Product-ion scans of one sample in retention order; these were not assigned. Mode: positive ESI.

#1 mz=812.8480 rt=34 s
strong (>30%): 90.977 158.964 226.952 272.945 290.943 358.930
medium (5-30%): 176.962 204.957 242.925 244.950 274.942 288.920 340.933 426.916
weak (<5%): 220.934 273.946 290.974 408.920 444.915 494.901 512.905 581.302

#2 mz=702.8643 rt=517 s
strong (>30%): 90.977 158.964 226.951
medium (5-30%): 362.927
weak (<5%): 294.938 307.969 308.009 430.913 657.110

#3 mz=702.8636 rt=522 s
strong (>30%): 90.977 158.964 226.952
medium (5-30%): 362.927
weak (<5%): 294.939 308.022 430.912

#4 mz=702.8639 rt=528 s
strong (>30%): 90.977 158.964 226.951
medium (5-30%): 362.928 430.917
weak (<5%): 294.941 308.027 682.058

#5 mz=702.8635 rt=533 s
strong (>30%): 90.977 158.964 226.952
medium (5-30%): 362.926 430.914
weak (<5%): 294.940 308.018 308.050

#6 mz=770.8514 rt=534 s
strong (>30%): 90.977 158.964 226.952
medium (5-30%): 362.929 430.914
weak (<5%): 77.012 104.030 294.940 308.045 355.377 590.619

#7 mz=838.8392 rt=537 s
strong (>30%): 90.977 158.964 226.952
medium (5-30%): 362.926 430.913
weak (<5%): 173.895 225.239 274.329 312.301 465.948 581.160 722.943 797.272

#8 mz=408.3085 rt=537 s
strong (>30%): 81.019 94.027 250.178
medium (5-30%): 108.043 122.057 136.074 150.089 164.105 178.120 192.136 206.151 221.175 236.163 248.163 266.172 308.049 406.293
weak (<5%): 77.009 95.035 123.065 206.117 316.679 362.308

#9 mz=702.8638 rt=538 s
strong (>30%): 90.977 158.964 226.952
medium (5-30%): 362.926
weak (<5%): 294.939 308.052 430.913

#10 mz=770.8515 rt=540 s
strong (>30%): 90.977 158.964 226.952
medium (5-30%): 362.927 430.914
weak (<5%): 232.742 294.939 308.064 340.669 387.771 473.212

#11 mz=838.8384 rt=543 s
strong (>30%): 158.964 226.952
medium (5-30%): 90.977 294.940 362.927 430.914
weak (<5%): 498.900

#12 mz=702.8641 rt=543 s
strong (>30%): 90.977 158.964 226.952
medium (5-30%): 362.926
weak (<5%): 294.940 430.913

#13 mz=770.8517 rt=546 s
strong (>30%): 90.977 158.964 226.951
medium (5-30%): 362.926 430.916
weak (<5%): 197.951 278.787

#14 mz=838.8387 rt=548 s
strong (>30%): 90.977 158.964 226.952
medium (5-30%): 362.926 430.914
weak (<5%): 290.105 294.940 630.638 724.084 727.208 756.897

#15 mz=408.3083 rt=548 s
strong (>30%): 81.019 94.027 221.175 250.178
medium (5-30%): 108.043 122.058 136.074 150.089 164.105 178.121 192.136 206.152 248.164 266.172 308.053
weak (<5%): 102.851 166.084 220.168 236.164 260.244 308.082

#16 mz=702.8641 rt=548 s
strong (>30%): 90.977 158.964 226.952
medium (5-30%): 294.938 362.926
weak (<5%): 430.914

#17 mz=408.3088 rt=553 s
strong (>30%): 81.019 94.027 250.178
medium (5-30%): 108.042 122.058 136.074 150.089 164.105 178.120 192.136 206.152 221.175 236.162 248.163 266.173 308.054
weak (<5%): 77.014 151.098 180.103 220.167 308.085 342.067

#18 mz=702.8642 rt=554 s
strong (>30%): 90.977 158.964 226.952
medium (5-30%): 362.927
weak (<5%): 294.939 430.914

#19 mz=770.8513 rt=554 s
strong (>30%): 90.977 158.964 226.952
medium (5-30%): 362.927 430.913
weak (<5%): 77.017 294.940 308.063 586.759 638.855

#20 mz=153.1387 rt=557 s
strong (>30%): 153.139
medium (5-30%): 89.003
weak (<5%): 79.997 88.005 96.082 98.008 101.012 112.018 117.960 135.970 140.975

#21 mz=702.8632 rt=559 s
strong (>30%): 90.977 158.964 226.952
medium (5-30%): 362.926
weak (<5%): 294.940 430.915

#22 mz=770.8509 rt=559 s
strong (>30%): 90.977 158.964 226.952
medium (5-30%): 362.927 430.914
weak (<5%): 294.939 308.061 308.091

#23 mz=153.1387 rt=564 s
strong (>30%): 153.139
medium (5-30%): 89.003
weak (<5%): 79.997 92.007 98.008 100.014 101.012 112.018 117.960 118.968 135.970 140.976

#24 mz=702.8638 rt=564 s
strong (>30%): 90.977 158.964 226.952
medium (5-30%): 362.926 430.914
weak (<5%): 294.938

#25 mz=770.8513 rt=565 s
strong (>30%): 90.977 158.964 226.951
medium (5-30%): 362.927 430.914
weak (<5%): 294.939

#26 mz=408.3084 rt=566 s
strong (>30%): 81.019 94.027 250.178
medium (5-30%): 108.043 136.074 150.090 164.105 178.121 192.136 206.153 221.175 236.162 248.162 266.173 308.049 308.081 325.780 372.734
weak (<5%): 220.167 308.116 378.072 393.164

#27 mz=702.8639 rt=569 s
strong (>30%): 90.977 158.964 226.952
medium (5-30%): 294.938 362.927
weak (<5%): 430.916

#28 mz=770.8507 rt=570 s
strong (>30%): 90.977 158.964 226.951
medium (5-30%): 362.926 430.915
weak (<5%): 294.941

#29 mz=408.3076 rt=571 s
strong (>30%): 81.019 94.027 250.178
medium (5-30%): 77.017 94.985 108.043 122.057 136.074 150.089 164.105 178.120 192.136 206.152 221.175 236.162 248.162 266.173 284.339 308.077

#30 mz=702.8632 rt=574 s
strong (>30%): 90.977 158.964 226.952
medium (5-30%): 362.927
weak (<5%): 294.939 430.916

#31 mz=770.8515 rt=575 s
strong (>30%): 90.977 158.964 226.952
medium (5-30%): 362.926 430.915
weak (<5%): 294.938

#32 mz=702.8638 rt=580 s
strong (>30%): 90.977 158.964 226.952
medium (5-30%): 294.939 362.926 430.914

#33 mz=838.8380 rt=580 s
strong (>30%): 90.977 158.964 226.951
medium (5-30%): 294.938 362.926 430.914

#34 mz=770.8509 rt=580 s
strong (>30%): 90.977 158.964 226.952
medium (5-30%): 362.926 430.914
weak (<5%): 294.939

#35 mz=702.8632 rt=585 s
strong (>30%): 90.977 158.964 226.952
medium (5-30%): 362.926
weak (<5%): 294.939 430.914

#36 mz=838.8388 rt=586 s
strong (>30%): 158.964 226.952
medium (5-30%): 90.977 362.926 430.914
weak (<5%): 294.939

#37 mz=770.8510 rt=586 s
strong (>30%): 90.977 158.964 226.952
medium (5-30%): 362.927 430.914
weak (<5%): 294.940

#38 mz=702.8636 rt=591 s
strong (>30%): 90.977 158.964 226.952
medium (5-30%): 362.927
weak (<5%): 294.939 430.914

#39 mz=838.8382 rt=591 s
strong (>30%): 90.977 158.964 226.951
medium (5-30%): 362.926 430.914
weak (<5%): 294.939

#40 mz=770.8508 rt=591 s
strong (>30%): 90.977 158.964 226.952
medium (5-30%): 362.927 430.914
weak (<5%): 294.938

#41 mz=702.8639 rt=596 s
strong (>30%): 90.977 158.964 226.952
medium (5-30%): 362.926 430.914
weak (<5%): 294.939

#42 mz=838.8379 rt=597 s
strong (>30%): 90.977 158.964 226.952
medium (5-30%): 362.927 430.914
weak (<5%): 294.940 498.898

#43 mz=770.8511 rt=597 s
strong (>30%): 90.977 158.964 226.952
medium (5-30%): 362.926 430.914
weak (<5%): 294.940

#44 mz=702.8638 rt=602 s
strong (>30%): 90.977 158.964 226.952
medium (5-30%): 362.926
weak (<5%): 294.939 430.913

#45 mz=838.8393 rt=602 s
strong (>30%): 158.964 226.952
medium (5-30%): 90.977 362.926 430.914
weak (<5%): 294.939

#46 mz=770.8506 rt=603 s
strong (>30%): 90.977 158.964 226.952
medium (5-30%): 362.926 430.915
weak (<5%): 294.939

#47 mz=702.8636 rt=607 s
strong (>30%): 90.977 158.964 226.952
medium (5-30%): 362.927
weak (<5%): 294.939 430.915

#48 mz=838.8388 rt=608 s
strong (>30%): 158.964 226.952
medium (5-30%): 90.977 362.927 430.914
weak (<5%): 294.939

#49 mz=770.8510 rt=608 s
strong (>30%): 90.977 158.964 226.952
medium (5-30%): 362.927 430.914
weak (<5%): 294.938

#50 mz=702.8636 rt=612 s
strong (>30%): 90.977 158.964 226.951
medium (5-30%): 362.926
weak (<5%): 294.939 430.913

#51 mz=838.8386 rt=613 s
strong (>30%): 158.964 226.952
medium (5-30%): 90.977 362.927 430.914
weak (<5%): 294.938

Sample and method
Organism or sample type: Stachytarpheta cayennensis
Mass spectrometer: Q Exactive
Extract: methanol-water (4:1)
Latitude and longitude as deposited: 21.64 N, 158.07 W
Method: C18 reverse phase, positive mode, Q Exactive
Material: plant
Project: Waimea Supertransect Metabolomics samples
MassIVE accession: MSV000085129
